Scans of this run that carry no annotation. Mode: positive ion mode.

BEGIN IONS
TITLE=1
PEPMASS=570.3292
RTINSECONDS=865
360.1940 100
570.3235 67
263.1380 43
379.1568 14
473.2700 13
70.0670 10
285.1840 9
552.1666 8
213.1231 6
217.1321 5
211.1373 4
END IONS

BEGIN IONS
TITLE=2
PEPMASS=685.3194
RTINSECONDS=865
685.3196 100
245.1114 73
328.1270 36
171.0886 20
358.2036 13
441.2243 11
144.0781 9
441.2057 7
300.1352 6
341.0116 5
342.0172 4
199.0803 4
344.2089 3
667.2444 3
525.2146 3
END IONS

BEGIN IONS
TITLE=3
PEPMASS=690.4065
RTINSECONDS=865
377.1901 100
681.9081 51
690.4103 42
147.1021 35
280.1386 31
672.1785 30
422.1798 28
279.1285 27
213.1159 27
672.3054 27
376.1932 27
376.1729 22
422.2110 21
279.1432 19
611.3310 17
360.2010 13
73.0683 12
277.1367 11
END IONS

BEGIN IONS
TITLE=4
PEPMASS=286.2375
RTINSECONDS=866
268.2251 100
286.2383 72
137.0580 37
250.2184 24
179.0723 10
70.0665 8
122.0356 5
END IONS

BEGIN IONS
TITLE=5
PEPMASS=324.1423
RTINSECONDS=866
252.1228 100
133.1028 52
91.0565 52
306.2093 51
174.0651 47
324.1436 41
306.1265 39
223.0744 34
131.0980 21
137.0580 16
105.0723 14
149.0220 14
93.0666 13
176.1033 12
77.0417 12
117.0745 10
86.0986 8
306.1124 8
END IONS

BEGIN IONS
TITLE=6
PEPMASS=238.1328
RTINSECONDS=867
238.1318 100
222.1031 39
223.1089 19
207.0775 9
205.0817 6
143.0595 5
154.0682 5
206.0625 4
236.1092 4
169.0759 4
130.0644 4
168.0628 3
197.1111 3
156.0760 3
221.0896 3
70.0684 2
127.0576 2
195.0936 2
END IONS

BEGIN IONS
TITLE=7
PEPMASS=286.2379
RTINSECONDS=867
268.2257 100
286.2376 76
250.2141 32
137.0599 19
179.0696 8
70.0671 6
95.0857 4
END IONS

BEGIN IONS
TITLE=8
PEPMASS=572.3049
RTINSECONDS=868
572.3004 100
475.2517 21
362.1679 12
429.2488 6
316.1625 4
343.1759 3
457.2389 2
249.0855 2
344.1593 2
570.4702 1
461.2934 1
544.3139 1
343.1616 1
570.4970 1
231.0737 1
413.2508 1
361.1918 1
END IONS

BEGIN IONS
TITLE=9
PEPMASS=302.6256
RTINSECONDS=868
188.0965 100
86.0982 57
209.0022 54
255.1303 48
116.0726 42
70.0702 39
99.0435 37
265.0269 37
84.0472 34
166.1255 29
191.0824 26
189.0990 23
222.0512 22
189.0240 21
187.0867 20
185.0404 20
180.0790 20
163.0719 19
END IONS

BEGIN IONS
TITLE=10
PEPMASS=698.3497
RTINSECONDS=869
454.2460 100
341.1623 53
245.1101 48
583.3514 33
358.1831 31
158.0976 23
226.1182 22
360.1810 21
185.1108 20
184.0684 19
280.1284 19
147.1037 18
466.2364 16
566.2097 13
388.1141 11
358.2031 10
341.1433 10
190.0504 10
END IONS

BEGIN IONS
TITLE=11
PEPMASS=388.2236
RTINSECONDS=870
291.1691 100
266.9980 90
355.0757 78
70.0669 68
73.0489 33
194.1161 26
250.9743 24
217.1307 21
86.0993 20
241.1523 19
250.9620 19
144.1040 17
157.1311 17
129.0548 15
126.0543 12
264.9995 12
371.1045 9
370.2812 9
END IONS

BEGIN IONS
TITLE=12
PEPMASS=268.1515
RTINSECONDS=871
268.1481 100
200.0944 16
196.0833 14
153.1353 10
135.0442 6
98.9687 6
END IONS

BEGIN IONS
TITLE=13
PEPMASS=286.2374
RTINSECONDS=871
268.2277 100
250.2122 43
70.0669 18
137.0592 15
179.0684 10
95.0896 9
93.0728 6
211.9949 6
164.0712 5
77.0400 4
67.0567 4
END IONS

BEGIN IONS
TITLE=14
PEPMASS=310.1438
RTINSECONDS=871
196.0744 100
167.0733 49
310.1398 45
168.0812 12
166.0643 6
END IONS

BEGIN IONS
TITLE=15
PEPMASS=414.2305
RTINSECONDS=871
86.0983 100
212.1266 96
378.2805 96
210.0970 76
396.2942 74
354.1732 73
184.1299 64
360.2744 64
226.1169 56
227.1219 51
355.1795 45
194.1082 43
70.0685 41
203.1340 39
243.1656 37
99.0516 30
142.1185 28
116.0645 27
END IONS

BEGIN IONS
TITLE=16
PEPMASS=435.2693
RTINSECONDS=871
351.2281 100
399.2404 51
381.2354 24
230.1342 23
399.2619 16
164.1025 16
417.2527 14
212.1250 13
277.1923 11
417.2703 11
238.1454 10
160.1368 8
86.0987 7
299.1545 6
199.1726 5
334.0853 5
177.0619 5
157.0854 4
END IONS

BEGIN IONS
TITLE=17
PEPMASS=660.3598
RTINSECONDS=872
213.1259 100
335.1596 29
448.2417 25
136.0744 23
660.3547 7
70.0660 6
273.1375 5
642.3672 4
END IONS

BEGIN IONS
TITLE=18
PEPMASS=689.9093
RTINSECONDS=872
681.3970 100
635.3655 40
335.1663 36
647.3019 35
203.1295 21
665.3554 15
367.2433 15
147.1064 14
147.0957 13
445.2552 12
131.0738 11
360.2064 11
689.9025 10
75.0493 10
73.0642 10
263.1489 10
205.0478 8
671.7521 5
END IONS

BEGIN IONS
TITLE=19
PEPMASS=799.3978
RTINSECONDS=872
575.2887 100
575.2649 50
799.4065 41
538.2859 23
781.3963 22
429.2154 21
653.3327 20
322.1809 17
314.1926 14
411.1936 10
234.1105 10
566.3176 9
566.2815 9
342.1863 9
245.1146 9
489.2365 8
478.2391 8
314.1741 8
END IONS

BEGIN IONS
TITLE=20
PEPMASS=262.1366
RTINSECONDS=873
234.1005 100
193.0764 58
262.1346 54
120.0843 17
192.0702 17
94.0273 12
103.0612 7
135.0470 7
79.0571 5
77.0424 5
105.0746 5
166.0617 5
156.0814 5
134.0594 4
END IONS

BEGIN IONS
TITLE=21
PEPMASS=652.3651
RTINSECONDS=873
215.1364 100
562.1902 45
438.2328 38
440.3344 30
240.1292 26
428.1522 20
412.2076 19
360.1702 18
325.1521 17
268.1242 16
241.1423 15
188.0706 13
213.1195 10
86.0945 10
410.2187 10
233.1299 7
70.0684 6
438.2077 5
END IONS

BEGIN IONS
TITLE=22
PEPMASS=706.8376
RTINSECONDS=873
360.1961 100
263.1351 89
361.1882 56
582.2821 34
669.3127 26
685.3384 24
668.3091 21
360.1608 12
669.2726 11
240.0948 9
70.0650 7
120.0828 7
264.1375 7
342.1731 6
126.0606 5
END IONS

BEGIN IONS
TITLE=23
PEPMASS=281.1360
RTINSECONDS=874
150.0258 100
265.0218 69
235.1838 65
237.0357 61
207.0350 49
263.1867 46
77.0408 44
95.0704 44
121.0850 37
137.0813 33
201.0491 32
181.0691 30
151.0285 28
84.9633 26
120.0794 25
86.0975 21
149.9110 21
136.0797 20
END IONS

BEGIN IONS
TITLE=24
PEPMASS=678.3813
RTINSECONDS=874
229.1527 100
678.3757 89
450.2305 51
337.1549 27
183.1468 24
422.2505 17
240.0958 13
660.3462 13
439.2892 12
422.2235 11
70.0662 11
337.1385 9
211.1437 8
439.2632 7
129.0684 6
392.2105 6
642.3039 4
624.3520 4
END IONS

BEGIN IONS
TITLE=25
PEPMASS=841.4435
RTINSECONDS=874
563.3165 100
841.4498 57
407.2600 50
435.2594 43
199.1795 18
279.1348 13
355.2348 11
294.1813 10
579.3059 9
452.2844 8
407.1913 8
389.1884 8
361.1949 7
360.1899 7
86.0983 6
242.1503 6
322.1722 5
823.4447 4
END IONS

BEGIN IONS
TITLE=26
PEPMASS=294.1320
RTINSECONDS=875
294.1289 100
234.1067 54
233.0985 35
248.1251 31
232.0942 26
220.0879 17
222.1078 14
235.1189 14
235.0986 12
206.0793 10
231.0930 9
246.1115 9
262.1012 8
203.0962 8
208.0951 8
231.0768 7
193.0852 7
120.0763 7
END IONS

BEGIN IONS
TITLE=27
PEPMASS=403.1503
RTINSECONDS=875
244.0963 100
403.1558 90
175.0748 33
385.0862 23
201.0458 20
385.1838 12
216.1060 12
231.0735 10
160.0494 8
277.0392 7
155.0700 7
219.0568 6
385.0709 6
329.0917 6
173.0556 4
385.0972 4
385.1323 4
385.1573 4
END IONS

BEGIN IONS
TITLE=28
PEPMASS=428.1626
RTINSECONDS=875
428.1592 100
244.0990 89
248.1244 43
384.1442 36
392.2816 29
174.0895 26
213.0820 14
188.0444 10
410.2644 10
72.0814 6
149.0732 6
356.1573 5
283.1197 4
END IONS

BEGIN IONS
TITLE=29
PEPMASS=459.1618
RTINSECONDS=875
459.1620 100
234.0816 44
239.0770 12
441.2057 11
377.1644 10
211.1479 9
169.0654 9
299.1060 9
236.1195 8
70.0671 7
239.1068 6
337.1292 5
256.0715 4
244.1062 3
70.0722 2
268.1123 2
END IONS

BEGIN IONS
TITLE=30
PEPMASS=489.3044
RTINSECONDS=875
489.3084 100
233.1655 20
229.1574 16
374.2293 13
399.1126 11
471.2461 9
86.0986 7
427.1556 6
120.0808 6
317.2634 3
315.1428 3
281.0658 3
261.1620 3
121.0768 2
358.6572 2
119.0519 1
END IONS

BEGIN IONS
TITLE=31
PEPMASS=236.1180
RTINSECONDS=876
195.0883 100
236.1162 39
140.0507 28
193.0751 15
167.0689 13
115.0564 11
167.0565 10
220.0860 8
194.0838 6
END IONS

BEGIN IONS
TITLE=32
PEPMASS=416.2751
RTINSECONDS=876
416.2694 100
185.1617 45
86.0994 42
72.0858 26
177.0482 23
285.0857 20
145.0310 17
398.1564 17
398.3000 17
215.1222 17
354.1944 16
170.0583 15
398.1176 14
213.1654 13
86.1096 12
189.1045 12
309.0967 10
199.1743 8
END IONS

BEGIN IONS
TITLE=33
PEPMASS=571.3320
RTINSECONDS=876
571.3237 100
361.1968 56
360.1964 42
263.1404 26
70.0658 23
211.1445 22
264.1460 20
171.0866 12
183.1503 12
247.1068 7
553.1884 7
553.2650 7
233.1267 4
127.0656 4
195.1093 4
361.1762 4
71.0669 3
120.0858 3
END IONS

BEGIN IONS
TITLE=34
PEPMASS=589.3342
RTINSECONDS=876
229.1577 100
589.3267 57
571.2798 43
361.1913 34
262.1310 34
462.1588 22
120.0825 20
150.0984 13
217.0878 11
385.1877 10
352.1404 10
222.0260 8
72.0847 7
152.0760 6
120.0755 6
70.0675 5
END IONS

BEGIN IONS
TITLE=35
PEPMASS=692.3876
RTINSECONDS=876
692.3879 100
213.1187 2
272.1610 2
464.2271 1
418.1312 1
674.2343 1
342.1749 1
261.1209 1
175.1082 1
342.1997 1
301.1358 1
283.1309 1
272.1482 1
411.1968 1
674.2629 1
272.1819 1
END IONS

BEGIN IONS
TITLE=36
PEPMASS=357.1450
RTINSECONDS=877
171.0909 100
169.0735 14
169.0494 14
170.0841 10
160.0732 9
154.0691 7
339.1321 7
258.1806 6
144.0827 5
143.0685 5
311.1402 5
312.1146 4
END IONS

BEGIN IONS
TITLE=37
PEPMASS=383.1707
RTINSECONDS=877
209.0726 100
181.0798 97
237.0609 56
337.0865 55
270.0710 49
365.1650 47
237.0701 43
209.0606 43
365.2069 25
140.0511 23
181.0666 22
120.0797 22
270.0828 22
252.0753 16
139.0487 16
247.1079 16
254.0836 11
202.0848 9
END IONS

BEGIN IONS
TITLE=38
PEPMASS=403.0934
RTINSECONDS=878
403.0953 100
175.0747 60
219.0655 41
231.0633 30
385.0714 29
367.0746 28
313.0944 24
385.0930 22
295.0895 22
160.0539 19
201.0536 19
167.0712 18
155.0687 18
296.0827 16
385.1488 13
159.0466 9
367.0908 9
160.0441 9
END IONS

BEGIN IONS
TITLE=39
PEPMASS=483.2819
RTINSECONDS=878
227.1006 100
144.1037 88
483.2886 87
70.0683 52
199.1085 47
340.1739 38
340.1918 38
257.1886 20
177.0555 19
375.1088 16
375.1580 16
86.0971 13
386.1701 12
205.0930 12
354.1332 12
257.1791 10
181.0441 6
72.0825 5
END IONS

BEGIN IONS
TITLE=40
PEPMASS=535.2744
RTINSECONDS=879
517.2215 100
255.1305 47
263.1372 42
244.1329 41
86.0977 38
535.2682 34
517.3159 30
438.2209 27
229.1540 25
273.1517 16
164.0744 13
71.0706 11
255.1467 10
226.1326 10
517.1603 7
70.0677 5
164.0668 4
END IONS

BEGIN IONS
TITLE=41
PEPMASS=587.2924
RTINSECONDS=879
217.1296 100
209.0887 73
569.2930 62
218.1330 61
587.2910 57
361.1949 47
70.0665 45
246.1315 41
523.2470 40
569.1768 39
378.1888 38
379.1963 36
379.2122 36
181.0956 34
569.2189 31
282.1448 29
360.1995 21
245.1246 20
END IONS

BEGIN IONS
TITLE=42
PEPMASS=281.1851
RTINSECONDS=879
156.1376 100
281.1865 31
70.0676 12
151.0246 9
265.0157 6
210.1290 5
149.0181 5
203.0671 5
248.9783 4
150.0230 4
166.1159 4
166.1270 4
END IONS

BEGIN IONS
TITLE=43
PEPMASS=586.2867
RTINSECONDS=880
378.2014 100
217.1338 87
209.0902 59
245.1286 42
586.2789 36
360.1919 34
181.0965 32
70.0683 32
568.2842 22
306.1433 17
453.2031 17
281.1525 14
568.2524 13
425.2135 13
120.0814 10
314.1366 9
213.1249 7
522.2213 7
END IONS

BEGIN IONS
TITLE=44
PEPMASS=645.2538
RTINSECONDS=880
473.1797 100
441.1549 62
383.1447 34
368.1181 14
247.0940 12
181.0482 12
217.0851 10
339.1243 8
330.1188 8
249.1126 8
219.0744 8
189.0903 7
401.1621 7
310.1125 6
174.0621 6
401.1439 6
235.0989 6
145.0649 6
END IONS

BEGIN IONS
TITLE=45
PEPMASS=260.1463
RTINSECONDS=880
214.0841 100
201.0733 97
103.0568 90
243.1150 65
112.0382 34
101.0214 31
131.0473 28
200.0810 27
91.0573 25
79.0570 25
242.0781 18
136.0860 18
127.0519 17
55.0219 17
188.1254 16
144.0756 14
77.0425 13
129.0564 13
END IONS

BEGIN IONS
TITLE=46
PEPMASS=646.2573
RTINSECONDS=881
474.1819 100
442.1592 72
441.1484 43
473.1855 29
217.0900 24
384.1447 20
646.2528 17
330.1220 16
248.0983 14
209.0952 13
434.1009 12
546.3327 10
227.1081 9
402.1505 9
383.1480 9
208.0731 8
337.1385 8
337.1531 8
END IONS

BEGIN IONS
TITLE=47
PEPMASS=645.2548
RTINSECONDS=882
473.1671 100
441.1551 57
645.2629 48
473.1897 41
627.2733 24
441.1726 22
181.0470 16
423.1472 15
249.1074 15
205.0942 15
351.1268 14
247.0982 13
383.1650 11
381.1503 11
170.1062 10
157.0676 9
482.1949 8
441.1307 8
END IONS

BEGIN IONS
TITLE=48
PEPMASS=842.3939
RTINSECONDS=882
842.3946 100
245.1130 77
471.2080 73
598.2924 34
227.1049 26
598.2661 13
618.2822 9
453.1936 9
199.1086 8
374.1735 7
570.2899 7
70.0676 6
824.3732 6
618.2541 5
346.1776 5
372.1919 4
120.0821 4
341.1901 3
END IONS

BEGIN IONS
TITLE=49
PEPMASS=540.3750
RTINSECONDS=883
540.3740 100
423.2970 38
183.1507 32
211.1451 28
324.2264 27
310.2123 20
427.2892 14
395.3093 11
213.1610 11
70.0685 10
456.2994 10
217.1568 7
86.0981 7
185.1649 5
395.2805 4
306.2178 4
229.1557 4
378.2685 4
END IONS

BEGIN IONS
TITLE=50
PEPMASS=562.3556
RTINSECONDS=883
562.3547 100
463.2946 27
364.2243 20
229.1546 10
192.1021 6
516.2704 5
544.2318 4
417.2739 4
350.1941 3
348.1819 3
272.1232 3
263.1369 3
447.2169 3
387.1333 3
200.1456 3
306.1403 2
251.1413 2
220.0988 2
END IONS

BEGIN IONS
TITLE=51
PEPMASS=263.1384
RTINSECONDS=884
215.0824 100
216.0932 96
245.1200 77
263.1411 62
216.0730 24
77.0397 22
98.9749 16
92.0550 16
190.0440 15
131.0484 9
245.0800 9
189.0734 8
144.9503 7
81.0375 5
END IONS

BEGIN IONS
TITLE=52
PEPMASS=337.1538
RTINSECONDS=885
264.1363 100
123.0897 20
255.1023 14
144.0985 11
135.1153 10
END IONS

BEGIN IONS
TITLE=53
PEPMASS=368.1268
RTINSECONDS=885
327.0993 100
283.1072 74
227.0503 21
237.1367 18
281.0891 17
209.1633 12
299.1106 11
170.0198 10
86.0946 10
208.9867 9
209.0398 9
168.9724 8
238.0860 8
140.0158 8
197.0329 7
270.0324 7
253.0340 7
221.1225 6
END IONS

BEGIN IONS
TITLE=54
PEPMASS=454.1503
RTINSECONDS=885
244.0957 100
262.1068 37
230.1554 27
229.1523 27
274.1064 19
227.1785 13
174.0899 13
200.0679 12
70.0680 12
216.1033 11
188.1116 8
339.1975 7
214.0927 7
311.2023 6
228.1745 5
232.0878 4
71.0717 4
193.0468 4
END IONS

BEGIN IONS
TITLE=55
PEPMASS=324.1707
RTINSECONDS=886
324.1670 100
238.1339 27
236.1177 18
237.1252 17
195.0893 11
222.0995 7
180.0796 6
181.0832 5
149.0186 4
197.1090 3
221.0971 3
219.0981 2
278.1374 2
87.0474 2
182.0772 2
182.0870 2
208.0855 2
193.0774 2
END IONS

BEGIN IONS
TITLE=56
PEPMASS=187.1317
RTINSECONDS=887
72.9374 100
55.9376 97
168.0747 42
56.9455 39
73.0637 33
97.0642 26
55.0560 19
143.0738 8
100.9361 7
79.0589 6
END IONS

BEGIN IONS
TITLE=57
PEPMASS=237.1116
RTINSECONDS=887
237.1103 100
159.0751 48
91.0571 36
131.0479 31
131.0864 31
115.0534 26
128.0636 24
148.9104 20
144.0629 19
131.0939 19
129.0727 18
56.9651 18
128.0562 18
207.0847 16
72.9358 14
132.9009 12
144.0529 10
73.0510 9
END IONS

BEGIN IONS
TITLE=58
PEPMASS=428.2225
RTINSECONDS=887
244.0943 100
156.1393 88
428.2235 78
382.1498 43
410.2387 36
230.1522 30
86.1013 16
91.0530 13
120.0788 10
410.2087 9
128.0594 5
END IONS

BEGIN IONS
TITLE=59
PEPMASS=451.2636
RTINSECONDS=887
225.0737 100
179.0693 77
451.2693 52
197.0796 17
151.0772 13
137.0580 12
338.2043 12
433.1790 11
181.0515 10
208.0728 9
226.0853 8
180.0757 8
165.0532 7
147.0415 7
193.0411 7
167.0684 6
433.1309 5
91.0544 5
END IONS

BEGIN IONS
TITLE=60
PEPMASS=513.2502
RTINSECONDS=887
406.1979 100
168.0756 70
144.1045 49
356.1622 38
282.1149 30
495.1964 30
249.0851 28
220.0977 27
107.0482 23
167.0715 23
163.0737 23
129.0715 20
167.0599 17
347.1292 17
283.1185 15
240.1024 14
187.0790 12
161.0669 11
END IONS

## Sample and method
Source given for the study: vinegar
Instrument: Agilent 5977B,  TripleTOF5600
Material: commercial vinegar
Project: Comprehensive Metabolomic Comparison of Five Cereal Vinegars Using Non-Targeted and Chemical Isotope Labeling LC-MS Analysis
